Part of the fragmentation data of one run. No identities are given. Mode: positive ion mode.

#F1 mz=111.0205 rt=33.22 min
111.0207(56)
106.0151(171)
97.0099(999)
96.0096(27)
88.0047(468)
87.0045(68)
78.9949(42)
69.9343(22)
69.0705(21)
55.0550(19)

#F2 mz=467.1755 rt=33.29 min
467.1727(159)
387.2180(999)
365.1775(78)
361.2014(173)
355.3122(72)
205.0157(83)
178.9998(176)
116.9637(92)

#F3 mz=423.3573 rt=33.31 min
423.3570(106)
361.2023(310)
343.1932(67)
320.2943(999)
317.1767(114)
178.9994(44)
134.9740(51)
95.0862(45)
81.0705(67)

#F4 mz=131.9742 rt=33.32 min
126.9243(235)
121.9662(397)
108.9142(174)
98.0076(221)
97.0099(474)
90.9037(999)
89.0025(137)
88.0048(208)
86.0970(257)
62.9299(404)

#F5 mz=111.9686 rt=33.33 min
111.9684(41)
107.0128(162)
106.9631(234)
98.0076(999)
97.0100(93)
89.0024(493)
88.9529(310)
88.0044(37)
70.9425(285)
59.9309(24)

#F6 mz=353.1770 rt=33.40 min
353.1755(416)
335.1664(999)
333.1508(317)
331.1333(65)
294.1311(53)
267.7467(56)
86.9089(51)

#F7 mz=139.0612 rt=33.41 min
139.0612(581)
131.9741(33)
116.9720(999)
115.9643(269)
112.0507(34)
111.0666(70)
93.0703(31)
69.0706(29)
69.0455(480)
57.9357(262)

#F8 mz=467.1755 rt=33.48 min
467.1742(105)
387.2187(999)
361.2036(154)
343.1935(68)
341.1778(59)
317.1772(110)
205.0153(124)
179.0004(227)
116.9635(71)
90.9481(49)

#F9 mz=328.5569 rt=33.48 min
297.2962(364)
295.0345(214)
273.0228(222)
264.0172(178)
239.0389(281)
217.0255(278)
199.0149(999)
190.0101(316)
177.0016(671)
57.0708(175)

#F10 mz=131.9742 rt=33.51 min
126.9244(238)
121.9662(697)
108.9139(218)
98.0076(296)
97.0099(765)
90.9037(999)
89.0023(203)
88.0048(343)
86.0970(432)
62.9299(611)

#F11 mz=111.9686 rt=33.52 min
111.9687(67)
107.0127(174)
106.9632(223)
98.0076(999)
97.0098(102)
89.0024(515)
88.9529(324)
88.0047(49)
79.9974(23)
70.9425(286)

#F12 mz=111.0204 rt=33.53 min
111.0206(48)
106.0150(156)
97.0099(999)
96.0097(22)
88.0047(450)
87.0046(58)
78.9949(31)
69.0706(91)
57.9356(18)
55.0552(29)

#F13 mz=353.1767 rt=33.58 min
353.1764(754)
351.1604(60)
335.1659(999)
333.1502(207)
331.1343(79)
283.1139(53)
255.0672(132)
237.0568(55)
215.0521(27)
92.0108(27)

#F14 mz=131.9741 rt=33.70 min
126.9244(239)
121.9661(482)
108.9140(223)
98.0077(316)
97.0099(506)
90.9037(999)
89.0026(148)
88.0048(213)
86.0971(321)
62.9299(439)

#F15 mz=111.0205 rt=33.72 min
111.0210(56)
106.0150(184)
97.0099(999)
96.0097(24)
88.0047(539)
87.0046(71)
78.9997(29)
78.9949(35)
69.0707(81)
55.0551(31)

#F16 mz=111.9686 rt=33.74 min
111.9687(49)
107.0128(207)
106.9631(207)
106.0152(50)
98.0075(999)
97.0099(81)
89.0024(448)
88.9528(389)
88.0047(52)
70.9425(335)

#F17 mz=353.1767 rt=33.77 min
353.1764(909)
351.1599(60)
335.1658(999)
333.1514(245)
331.1348(127)
283.1164(45)
281.0987(40)
269.0826(43)
255.0656(51)
237.0563(36)

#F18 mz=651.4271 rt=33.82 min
353.1768(999)
351.1605(41)
335.1660(993)
333.1498(124)
331.1343(46)
330.9545(31)
259.0637(47)
154.0549(27)
107.0192(25)
89.0602(40)

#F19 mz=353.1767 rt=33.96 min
353.1772(587)
351.1610(43)
335.1663(700)
333.1515(149)
331.1361(75)
297.0183(62)
240.9548(50)
233.0805(999)
214.9403(120)
72.0815(39)

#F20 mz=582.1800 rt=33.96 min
582.1820(999)
569.3132(156)
491.0270(130)
434.1995(72)
277.0966(88)
208.7819(68)
207.0540(147)
163.0262(115)
133.0869(93)
89.0602(252)

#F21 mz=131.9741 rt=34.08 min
126.9244(265)
121.9661(619)
108.9139(226)
98.0075(305)
97.0099(658)
90.9037(999)
89.0025(207)
88.0048(346)
86.0970(353)
62.9298(635)

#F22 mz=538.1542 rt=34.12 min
538.1530(999)
516.1424(69)
491.0238(68)
277.0969(69)
251.0798(104)
233.0697(82)
207.0537(144)
163.0271(100)
161.0642(59)
92.0130(173)

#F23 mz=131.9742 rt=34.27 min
126.9244(248)
121.9662(471)
108.9142(155)
98.0077(254)
97.0099(612)
90.9037(999)
89.0025(160)
88.0048(293)
86.0970(315)
62.9299(416)

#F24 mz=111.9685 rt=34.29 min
111.9686(46)
107.0126(231)
106.9631(247)
98.0075(999)
97.0099(107)
89.0024(486)
88.9529(334)
88.0045(32)
79.9974(22)
70.9425(275)

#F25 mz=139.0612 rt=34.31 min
139.0612(581)
133.9743(31)
116.9720(999)
115.9643(277)
113.9639(31)
112.0507(40)
111.0666(84)
93.0704(33)
69.0455(508)
57.9356(249)

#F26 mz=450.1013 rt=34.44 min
450.1016(999)
445.1526(136)
427.1423(203)
422.1349(183)
277.0946(58)
251.0798(52)
207.0537(99)
174.0725(63)
139.0515(60)
50.0112(62)

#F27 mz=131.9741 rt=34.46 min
126.9245(266)
121.9662(891)
108.9140(199)
98.0075(538)
97.0099(955)
90.9038(888)
89.0025(224)
88.0047(627)
86.0971(565)
62.9299(999)

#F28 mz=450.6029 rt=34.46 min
446.1481(882)
445.1524(592)
427.1400(822)
423.1356(355)
422.1359(999)
321.1247(414)
251.0789(594)
207.0536(824)
163.0276(449)
161.0646(489)

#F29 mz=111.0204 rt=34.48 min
111.0206(76)
106.0150(163)
97.0099(999)
96.0096(14)
88.0047(495)
87.0045(64)
78.9996(19)
78.9949(30)
69.0706(52)
55.0551(21)

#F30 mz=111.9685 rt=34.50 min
111.9686(51)
107.0126(195)
106.9631(214)
98.0075(999)
97.0100(50)
89.0024(569)
88.9528(365)
88.0048(44)
79.9974(27)
70.9425(281)

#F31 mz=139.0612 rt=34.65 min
139.0612(462)
121.0514(31)
116.9720(999)
115.9642(251)
112.0509(25)
111.0665(57)
98.9617(25)
92.0095(24)
69.0455(413)
57.9357(261)

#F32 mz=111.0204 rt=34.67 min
111.0208(56)
106.0151(185)
97.0099(999)
96.0098(17)
88.0047(477)
87.0045(67)
78.9996(32)
78.9949(51)
69.0706(26)
55.0552(15)

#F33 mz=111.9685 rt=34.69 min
111.9685(31)
107.0128(184)
106.9631(247)
98.0076(999)
97.0100(108)
89.0025(470)
88.9528(313)
88.0047(51)
79.9976(29)
70.9426(275)

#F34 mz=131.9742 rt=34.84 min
121.9663(877)
106.0151(182)
100.0249(162)
98.0076(517)
97.0099(999)
90.9037(627)
89.0025(178)
88.0047(426)
86.0970(677)
62.9299(753)

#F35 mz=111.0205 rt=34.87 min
111.0208(71)
106.0151(170)
97.0099(999)
96.0098(24)
88.0047(469)
87.0045(56)
78.9996(24)
78.9949(50)
69.9344(16)
69.0706(24)

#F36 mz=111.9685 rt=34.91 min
111.9686(73)
107.0128(245)
106.9633(193)
98.0076(999)
97.0100(95)
89.0024(449)
88.9528(246)
88.0047(47)
72.9899(20)
70.9425(266)

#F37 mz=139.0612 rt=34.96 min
139.0612(621)
131.9743(24)
121.0514(28)
116.9720(999)
115.9643(249)
112.0505(30)
111.0669(84)
98.9618(47)
69.0455(516)
57.9357(273)

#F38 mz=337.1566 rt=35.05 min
314.1407(311)
309.1358(308)
296.1290(62)
291.1245(999)
273.1150(152)
271.0986(335)
269.0827(66)
253.0886(62)
179.0512(79)
90.9481(69)

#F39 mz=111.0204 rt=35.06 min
111.0208(56)
106.0151(157)
97.0099(999)
96.0097(16)
88.0047(495)
87.0046(77)
78.9996(15)
78.9949(49)
69.0705(25)
57.9356(15)

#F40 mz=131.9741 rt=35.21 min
126.9244(169)
121.9663(586)
106.0151(170)
98.0077(401)
97.0099(999)
90.9037(654)
89.0025(220)
88.0047(436)
86.0970(389)
62.9299(603)

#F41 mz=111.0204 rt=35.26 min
111.0206(79)
106.0150(187)
97.0099(999)
96.0098(14)
88.0047(495)
87.0046(55)
78.9997(27)
78.9949(41)
69.9342(15)
69.0706(37)

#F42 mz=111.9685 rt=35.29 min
111.9686(42)
107.0127(204)
106.9631(160)
98.0076(999)
97.0098(103)
89.0024(439)
88.9529(230)
88.0048(55)
70.9426(209)
59.9310(18)

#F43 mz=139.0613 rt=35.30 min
139.0612(579)
133.9747(31)
121.0510(29)
116.9720(999)
115.9641(283)
111.0667(55)
98.9618(37)
93.0702(33)
69.0455(487)
57.9357(263)

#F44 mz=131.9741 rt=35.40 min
121.9662(632)
115.9641(127)
106.0151(168)
98.0075(447)
97.0099(999)
90.9037(386)
89.0024(290)
88.0046(390)
86.0970(518)
62.9299(586)

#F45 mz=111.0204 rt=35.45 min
111.0207(86)
106.0150(156)
97.0099(999)
88.0047(495)
87.0045(44)
78.9997(24)
78.9949(59)
69.0705(25)
57.9357(14)
55.0552(12)

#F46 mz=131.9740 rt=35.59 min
121.9661(898)
118.0353(161)
100.0248(203)
98.0076(512)
97.0098(999)
90.9037(522)
89.0024(287)
88.0045(407)
86.0969(629)
62.9299(843)

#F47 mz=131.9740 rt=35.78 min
121.9661(731)
115.9644(194)
106.0150(215)
98.0075(503)
97.0098(999)
90.9038(305)
89.0024(236)
88.0047(567)
86.0969(512)
62.9299(598)

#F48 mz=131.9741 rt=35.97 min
121.9662(501)
106.0150(212)
100.0247(151)
98.0076(420)
97.0099(999)
90.9038(378)
89.0024(166)
88.0047(453)
86.0970(485)
62.9299(488)

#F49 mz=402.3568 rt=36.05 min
402.3569(277)
358.1446(45)
335.1300(46)
315.1024(46)
283.2624(999)
212.9841(94)
194.9737(102)
92.0130(40)
71.0864(59)
57.0708(62)

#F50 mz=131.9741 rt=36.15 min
121.9661(651)
115.9644(209)
106.0149(245)
98.0076(671)
97.0099(999)
90.9038(682)
89.0024(340)
88.0047(762)
86.0970(554)
62.9299(630)

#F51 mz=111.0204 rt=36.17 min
111.0207(66)
106.0150(167)
97.0099(999)
96.0097(22)
88.0047(572)
87.0045(58)
78.9993(16)
78.9949(47)
69.0706(16)
55.0549(13)

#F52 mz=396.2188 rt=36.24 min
373.2020(85)
355.1923(999)
353.1749(134)
337.1814(715)
335.1659(321)
333.1508(75)
269.0833(26)
257.0836(31)
255.0667(30)
109.1013(27)

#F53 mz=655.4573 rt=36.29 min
655.4595(463)
637.4494(23)
373.2020(63)
355.1922(999)
353.1752(107)
337.1815(774)
335.1660(310)
333.1497(85)
331.1352(23)
257.0842(29)

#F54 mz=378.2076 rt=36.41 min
355.1922(999)
353.1761(108)
337.1817(582)
337.1428(54)
335.1665(358)
333.1517(83)
331.1350(35)
283.1020(33)
271.0992(37)
92.0104(38)

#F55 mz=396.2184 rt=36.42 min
373.2031(108)
355.1924(999)
353.1773(113)
337.1815(724)
335.1658(347)
333.1500(78)
331.1342(29)
271.1005(25)
257.0830(27)
165.0361(32)

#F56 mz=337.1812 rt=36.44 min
337.1817(999)
335.1660(769)
333.1507(217)
331.1335(70)
269.0827(71)
257.0831(101)
170.2159(66)
151.0205(64)
141.0002(60)
90.9480(92)

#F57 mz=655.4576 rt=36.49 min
655.4594(350)
637.4418(36)
619.4296(38)
373.2023(36)
355.1924(999)
353.1764(136)
337.1811(698)
335.1659(357)
333.1497(53)
238.1535(34)

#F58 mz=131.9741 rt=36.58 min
126.9244(219)
121.9660(895)
106.0152(261)
98.0076(631)
97.0098(999)
90.9036(648)
89.0024(273)
88.0047(492)
86.0969(771)
62.9299(680)

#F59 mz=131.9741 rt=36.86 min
121.9662(552)
115.9642(168)
100.0246(196)
98.0076(498)
97.0099(999)
90.9037(523)
89.0026(241)
88.0046(438)
86.0969(619)
62.9298(548)

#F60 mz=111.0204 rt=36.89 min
111.0207(61)
106.0150(193)
97.0099(999)
96.0097(14)
88.0047(469)
87.0046(29)
78.9996(19)
78.9948(42)
69.0705(15)
55.0551(14)

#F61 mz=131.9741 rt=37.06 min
121.9662(600)
115.9641(159)
100.0247(148)
98.0076(659)
97.0098(999)
90.9037(608)
89.0025(197)
88.0048(413)
86.0969(501)
62.9299(456)

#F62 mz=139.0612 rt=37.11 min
139.0611(569)
121.1009(32)
121.0509(43)
116.9720(999)
115.9642(274)
111.0666(75)
93.0703(33)
69.0705(32)
69.0455(442)
57.9356(269)

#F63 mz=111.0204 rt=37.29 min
111.0207(93)
106.0150(192)
97.0099(999)
88.0047(526)
87.0045(24)
78.9996(26)
78.9949(75)
69.9944(12)
69.0706(26)
55.0551(12)

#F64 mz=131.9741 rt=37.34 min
121.9661(699)
115.9640(127)
106.0148(119)
100.0247(147)
98.0075(510)
97.0099(999)
89.0025(246)
88.0046(420)
86.0969(619)
62.9298(555)

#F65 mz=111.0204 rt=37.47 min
111.0206(93)
106.0150(188)
97.0099(999)
88.0047(546)
87.0046(29)
78.9995(21)
78.9949(59)
69.0706(21)
57.9356(12)
55.0551(13)

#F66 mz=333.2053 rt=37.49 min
277.1425(62)
241.2715(437)
240.2681(205)
221.0802(37)
203.0700(42)
92.0580(421)
91.0547(999)
59.0694(64)
58.0660(408)
57.0707(19)

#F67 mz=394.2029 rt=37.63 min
389.1369(23)
371.1871(999)
369.1715(98)
353.1765(134)
351.1602(145)
349.1445(45)
333.1494(27)
311.7711(23)
185.0264(24)
148.9893(25)

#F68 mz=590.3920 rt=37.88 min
510.4353(547)
493.4070(396)
283.1744(75)
177.1119(147)
170.2135(79)
133.0857(448)
89.0602(999)
85.1019(168)
71.0863(312)
57.0707(209)

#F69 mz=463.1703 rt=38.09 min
458.1638(225)
440.1550(325)
435.1483(563)
417.1383(167)
397.1127(236)
383.3121(999)
149.0229(218)
85.1016(253)
71.0862(301)
57.0707(331)

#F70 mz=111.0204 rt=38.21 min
111.0208(75)
106.0150(176)
97.0099(999)
88.0048(513)
87.0046(22)
78.9996(21)
78.9949(48)
69.0706(126)
57.9357(11)
55.0551(30)

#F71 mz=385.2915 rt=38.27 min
385.2939(999)
340.4181(67)
136.0477(143)
135.0436(327)
132.8716(64)
86.0970(84)
57.9459(45)

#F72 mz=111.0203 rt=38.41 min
111.0208(71)
106.0150(179)
97.0099(999)
88.0048(512)
87.0044(27)
78.9996(19)
78.9949(48)
69.0706(50)
55.0550(26)

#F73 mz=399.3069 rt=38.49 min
399.3084(709)
309.2802(60)
296.2938(999)
269.8878(61)
147.0642(64)
129.0543(68)
92.0112(81)
71.0862(112)
57.0708(69)
55.0551(55)

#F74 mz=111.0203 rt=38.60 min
111.0208(76)
106.0150(187)
97.0099(999)
88.0047(509)
87.0046(31)
78.9995(22)
78.9949(42)
69.0706(59)
57.9356(13)
55.0551(23)

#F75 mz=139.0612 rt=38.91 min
139.0611(528)
133.9745(29)
116.9720(999)
115.9641(276)
111.0667(64)
98.9617(26)
93.0704(24)
75.9460(24)
69.0455(456)
57.9357(262)

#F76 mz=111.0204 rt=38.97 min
111.0208(91)
106.0150(162)
97.0099(999)
88.0047(476)
87.0046(32)
78.9997(26)
78.9949(63)
69.0706(49)
57.9356(18)
55.0551(17)

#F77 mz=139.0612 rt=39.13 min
139.0612(743)
121.0508(26)
121.0398(33)
116.9720(999)
115.9642(209)
112.0507(46)
111.0669(96)
97.0650(24)
69.0455(604)
57.9357(226)

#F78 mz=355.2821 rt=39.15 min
355.2818(999)
324.3245(118)
263.2359(86)
109.1016(63)
95.0858(111)
92.0141(107)
92.0090(64)
81.0705(67)
67.0549(79)
57.0707(182)

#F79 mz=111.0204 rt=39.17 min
111.0207(65)
106.0151(175)
97.0099(999)
88.0047(493)
87.0046(22)
78.9949(43)
69.0706(48)
57.9354(13)
55.0550(15)

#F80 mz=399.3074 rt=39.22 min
399.3078(999)
310.2816(48)
296.2940(492)
261.7255(36)
170.2129(34)
101.0596(42)
86.9118(34)
81.0708(32)
71.0863(67)
57.0706(48)

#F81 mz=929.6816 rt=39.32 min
857.6367(77)
608.2082(70)
568.7525(78)
483.3426(999)
469.3287(930)
418.7634(80)
147.9694(58)
92.0127(108)
76.9259(50)

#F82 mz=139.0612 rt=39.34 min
139.0612(550)
121.0507(39)
121.0398(24)
116.9720(999)
115.9642(284)
112.0510(40)
111.0668(47)
98.9619(17)
69.0455(472)
57.9357(257)

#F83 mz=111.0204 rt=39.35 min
111.0209(75)
106.0150(193)
97.0099(999)
88.0047(506)
87.0047(17)
78.9997(30)
78.9949(45)
69.0706(25)
57.9356(18)
55.0551(14)

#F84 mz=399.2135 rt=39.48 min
399.2155(999)
310.2798(110)
301.3694(84)
296.2943(885)
237.2590(76)
219.0655(158)
104.0683(70)
83.0861(95)
71.0864(132)
57.0708(124)

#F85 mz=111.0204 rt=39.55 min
111.0207(100)
106.0150(197)
97.0098(999)
88.0047(463)
87.0045(14)
78.9996(17)
78.9950(52)
69.0707(65)
57.9356(12)
55.0550(19)

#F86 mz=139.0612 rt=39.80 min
139.0611(703)
121.0509(30)
121.0397(33)
116.9720(999)
115.9641(330)
112.0512(32)
111.0666(82)
98.9618(44)
69.0455(588)
57.9357(277)

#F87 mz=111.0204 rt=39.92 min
111.0207(73)
106.0150(198)
97.0099(999)
92.0135(15)
88.0047(504)
87.0044(22)
78.9995(21)
78.9949(57)
69.0707(49)
55.0551(16)

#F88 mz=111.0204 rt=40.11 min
111.0208(62)
106.0150(177)
97.0099(999)
88.0047(430)
87.0045(16)
78.9996(16)
78.9949(43)
69.0706(41)
57.9357(15)
55.0551(17)

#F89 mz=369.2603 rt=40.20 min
369.2601(999)
328.1505(49)
324.3252(804)
170.2107(59)
92.0099(57)
71.0861(58)

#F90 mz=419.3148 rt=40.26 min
371.2297(59)
191.0179(48)
170.2094(73)
149.0231(999)
114.0633(50)
107.0592(43)
92.0107(132)
85.1018(476)
71.0863(973)
57.0708(543)

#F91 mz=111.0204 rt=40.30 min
111.0208(44)
106.0151(173)
97.0099(999)
88.0047(472)
87.0046(18)
78.9997(25)
78.9950(26)
69.0706(16)
57.9356(12)

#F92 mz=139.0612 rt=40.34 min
139.0612(620)
133.9747(30)
121.0508(35)
121.0397(36)
116.9720(999)
115.9642(249)
111.0666(56)
98.9620(35)
69.0455(473)
57.9357(270)

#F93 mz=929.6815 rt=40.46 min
681.0710(108)
588.5954(56)
483.3434(999)
469.3270(832)
318.7037(57)
221.1025(65)
210.9730(57)
114.8815(58)

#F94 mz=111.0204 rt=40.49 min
111.0207(52)
106.0151(199)
97.0099(999)
88.0048(500)
87.0045(20)
78.9998(21)
78.9949(31)
69.0706(22)
57.9355(15)

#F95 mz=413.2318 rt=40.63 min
413.2308(999)
301.1068(168)
289.1428(405)
242.0950(135)
233.0806(625)
195.0289(131)
188.9823(86)
69.0707(55)
54.9899(30)
53.9226(30)

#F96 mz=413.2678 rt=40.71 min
301.1076(97)
289.1435(486)
287.1265(58)
242.0939(43)
233.0804(999)
231.0611(45)
195.0285(345)
188.9827(61)
92.0098(48)
69.0706(95)

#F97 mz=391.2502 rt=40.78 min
279.1255(35)
205.9811(26)
167.0333(82)
167.0006(580)
149.0231(941)
148.9901(999)
130.9795(195)
88.9695(123)
71.0863(263)
57.0708(261)

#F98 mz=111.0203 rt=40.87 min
111.0208(83)
106.0150(178)
97.0099(999)
88.0047(435)
87.0046(23)
78.9997(29)
78.9949(44)
69.0708(34)
57.9356(15)

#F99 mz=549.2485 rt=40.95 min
549.2485(999)
521.2545(347)
493.2609(77)
461.1968(77)
439.7042(34)
433.2018(113)
421.2382(122)
420.2313(59)
92.0099(44)
61.0275(52)

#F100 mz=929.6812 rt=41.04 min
681.0765(101)
483.3432(999)
469.3274(966)
329.1737(49)
220.8794(49)
185.1936(40)
170.2074(54)

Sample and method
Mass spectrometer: Q Exactive
Study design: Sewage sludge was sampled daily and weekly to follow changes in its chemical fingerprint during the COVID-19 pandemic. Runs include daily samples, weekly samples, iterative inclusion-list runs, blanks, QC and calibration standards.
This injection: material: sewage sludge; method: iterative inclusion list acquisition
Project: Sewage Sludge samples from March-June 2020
